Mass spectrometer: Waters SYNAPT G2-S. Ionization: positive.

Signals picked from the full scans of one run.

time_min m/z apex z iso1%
0.44 129.015 5.8e4 - -
0.44 101.020 9.2e3 - -
0.44 131.013 7.5e3 - -
0.44 143.042 5.5e3 - -
0.46 182.963 2.6e5 1 23
0.46 110.009 3.2e4 - -
0.46 214.917 1.6e4 - -
0.46 383.929 7.4e3 - -
0.46 185.962 7.3e3 - -
0.46 138.973 6.4e3 - -
0.48 309.165 8.5e3 1 13
0.53 118.087 2.6e4 - -
0.53 225.124 5.9e3 - -
0.55 381.079 9.3e4 1 11
0.55 143.082 5.1e4 - -
0.55 689.210 1.7e4 1 23
0.55 705.184 1.6e4 1 26
0.57 144.102 1.2e6 - -
0.57 365.105 1.6e5 1 11
0.57 543.132 2.4e4 1 21
0.57 189.124 1.0e4 - -
0.57 140.070 9.8e3 - -
0.59 527.158 3.8e4 1 17
0.59 286.139 1.4e4 - -
0.59 127.051 1.4e4 - -
0.59 259.093 1.0e4 - -
0.61 212.103 1.6e4 1 9
0.61 168.052 6.8e3 - -
0.61 332.156 6.2e3 - -
0.61 283.042 6.0e3 - -
0.63 211.069 3.1e4 - -
0.63 165.103 1.9e4 - -
0.63 114.055 1.0e4 - -
0.63 174.088 8.0e3 - -
0.63 173.092 7.0e3 - -
0.63 130.050 6.7e3 - -
0.63 130.123 6.1e3 - -
0.64 136.062 4.7e4 - -
0.64 152.057 2.5e4 - -
0.66 160.134 1.9e4 - -
